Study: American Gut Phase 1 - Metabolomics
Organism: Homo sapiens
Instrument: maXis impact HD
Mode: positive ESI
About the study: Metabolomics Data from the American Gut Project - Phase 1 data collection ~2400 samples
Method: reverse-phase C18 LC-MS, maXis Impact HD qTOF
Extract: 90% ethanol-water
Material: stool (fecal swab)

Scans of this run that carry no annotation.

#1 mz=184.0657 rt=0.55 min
data = [(97.9684, 100), (110.0596, 10), (113.9608, 49), (115.9774, 23), (131.9737, 31), (134.9607, 9), (141.9570, 46), (148.9759, 11), (159.9688, 71), (184.0617, 16)]

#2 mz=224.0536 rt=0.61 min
data = [(108.0372, 7), (144.0413, 7), (149.0125, 7), (162.0550, 100), (163.0495, 12), (164.1192, 8), (177.0710, 8), (182.0012, 8), (206.0438, 19), (214.8775, 9)]

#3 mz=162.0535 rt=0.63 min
data = [(116.0483, 9), (137.0259, 9), (144.0436, 5), (147.0290, 12), (148.9612, 6), (162.0563, 100)]

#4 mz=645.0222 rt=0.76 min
data = [(146.8902, 28), (287.2027, 20), (334.0080, 24), (366.9168, 40), (436.9714, 20), (487.0124, 33), (527.1890, 19), (593.4084, 22), (595.7029, 21), (645.0140, 100)]

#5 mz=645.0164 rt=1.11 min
data = [(198.9783, 86), (255.0437, 97), (293.9946, 79), (388.7465, 72), (448.4693, 100), (549.4375, 72), (550.3951, 93), (551.1794, 76), (603.9197, 79), (641.4714, 76)]

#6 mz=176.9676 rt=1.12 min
data = [(91.0548, 47), (119.0522, 47), (131.0052, 91), (149.0118, 100), (154.9401, 76), (158.0047, 61), (158.9565, 44), (165.0711, 57), (167.0245, 47), (176.9673, 47)]

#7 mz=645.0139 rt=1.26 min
data = [(201.0262, 25), (341.7730, 23), (425.9188, 19), (444.8687, 18), (494.4881, 33), (515.5834, 19), (621.9438, 21), (628.0391, 18), (641.4890, 32), (645.0167, 100)]

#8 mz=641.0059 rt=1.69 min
data = [(243.8943, 59), (287.7485, 70), (351.0762, 84), (356.8109, 45), (505.0518, 91), (508.4843, 59), (561.4421, 100), (602.0394, 77), (628.6002, 64), (641.0065, 55)]

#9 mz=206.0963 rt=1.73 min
data = [(118.0665, 17), (142.0592, 8), (144.0862, 13), (146.0583, 24), (159.0934, 6), (160.0908, 6), (170.0598, 6), (188.0409, 7), (188.0700, 100), (189.0704, 10)]

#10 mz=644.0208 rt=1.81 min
data = [(159.0845, 43), (308.0082, 36), (447.7609, 26), (512.8367, 43), (548.2816, 26), (568.0980, 52), (576.6520, 32), (576.7067, 28), (603.0106, 25), (641.0031, 100)]

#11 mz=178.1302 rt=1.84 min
data = [(119.0459, 100), (130.9999, 72), (146.9569, 28), (149.0045, 43), (150.0055, 28), (167.0235, 74), (174.0812, 43)]

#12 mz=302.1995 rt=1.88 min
data = [(81.0695, 4), (102.0893, 21), (123.1141, 12), (149.0523, 6), (161.0079, 5), (213.0172, 5), (222.0941, 7), (260.8951, 8), (283.1826, 4), (302.1984, 100)]

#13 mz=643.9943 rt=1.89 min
data = [(176.0488, 42), (272.8354, 23), (378.4026, 28), (405.7011, 30), (464.7670, 28), (523.3997, 29), (582.4625, 27), (602.0151, 47), (606.6139, 24), (641.0048, 100)]

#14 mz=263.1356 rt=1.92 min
data = [(84.0439, 14), (87.0417, 9), (138.0451, 10), (199.1242, 15), (204.9283, 15), (226.1251, 11), (244.9374, 10), (256.8591, 10), (261.1338, 100), (263.1392, 49)]

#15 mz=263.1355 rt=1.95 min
data = [(104.9781, 12), (140.0833, 10), (145.0819, 7), (154.9324, 11), (185.0444, 6), (200.9157, 7), (240.8717, 7), (258.0326, 7), (261.1299, 100), (263.1351, 41)]

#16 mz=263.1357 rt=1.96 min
data = [(98.9724, 6), (160.0767, 10), (186.9954, 10), (208.1249, 11), (213.0656, 8), (217.0724, 9), (239.9978, 12), (260.8313, 8), (261.1308, 100), (263.1363, 62)]

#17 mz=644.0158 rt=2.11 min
data = [(307.9848, 6), (330.1498, 4), (377.1334, 4), (513.0591, 5), (532.5433, 5), (541.9357, 5), (554.8847, 6), (640.2497, 5), (641.0015, 22), (644.0104, 100)]

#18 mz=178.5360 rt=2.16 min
data = [(91.0544, 98), (99.9835, 33), (119.0492, 100), (155.1099, 88), (155.9726, 84)]

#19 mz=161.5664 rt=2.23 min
data = [(87.0425, 25), (100.0286, 33), (113.0371, 21), (122.0422, 36), (135.0534, 31), (137.0105, 33), (139.0433, 31), (145.0170, 38), (148.0531, 100)]

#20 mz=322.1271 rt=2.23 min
data = [(171.1352, 6), (222.9068, 6), (245.0729, 5), (246.9931, 6), (262.1326, 11), (265.0508, 5), (285.0672, 5), (292.9439, 5), (319.1410, 9), (320.1406, 100)]

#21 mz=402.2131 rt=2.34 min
data = [(145.0504, 23), (202.1071, 69), (203.1136, 10), (308.7447, 10), (360.1292, 10), (373.0735, 10), (377.0055, 17), (377.9968, 18), (400.2087, 10), (402.2129, 100)]

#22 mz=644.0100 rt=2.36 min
data = [(277.0407, 7), (350.1568, 8), (441.8966, 7), (485.1907, 9), (525.1750, 8), (545.6040, 10), (567.0800, 9), (602.0487, 9), (622.0338, 8), (644.0122, 100)]

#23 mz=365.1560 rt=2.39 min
data = [(170.0755, 3), (305.1627, 9), (359.2453, 4), (362.8256, 4), (363.1209, 6), (363.1610, 100), (365.1570, 63)]

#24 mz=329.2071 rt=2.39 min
data = [(89.0590, 100), (90.0608, 5), (107.0660, 4), (133.0856, 70), (134.0898, 11), (177.1115, 32), (221.1364, 7), (239.1493, 7), (283.1710, 4), (327.2029, 81)]

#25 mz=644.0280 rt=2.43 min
data = [(213.9013, 70), (323.2319, 59), (355.9090, 61), (385.9373, 83), (413.8576, 80), (453.4548, 70), (497.9997, 57), (602.0321, 98), (641.0025, 76), (641.5107, 100)]

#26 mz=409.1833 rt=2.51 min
data = [(154.0359, 6), (289.0393, 5), (319.1351, 7), (325.1292, 4), (363.1561, 4), (364.1692, 6), (369.2013, 4), (382.0204, 4), (407.1910, 69), (409.1831, 100)]

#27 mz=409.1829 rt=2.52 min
data = [(106.0534, 4), (237.8359, 3), (238.1381, 4), (306.2912, 4), (367.0061, 4), (370.0342, 4), (399.6619, 5), (405.8017, 4), (407.1886, 68), (409.1827, 100)]

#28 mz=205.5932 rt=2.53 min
data = [(134.0142, 21), (156.0130, 29), (160.0694, 15), (161.0681, 34), (162.8013, 15), (163.0292, 38), (174.0745, 15), (181.0344, 11), (183.0760, 100), (185.0745, 14)]

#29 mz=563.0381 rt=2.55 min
data = [(293.0126, 100), (294.0172, 18), (295.0126, 14), (311.0226, 8), (326.9931, 3)]

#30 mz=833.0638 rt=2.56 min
data = [(293.0132, 100), (294.0166, 19), (295.0097, 9), (311.0259, 6), (563.0370, 14), (564.0377, 4)]
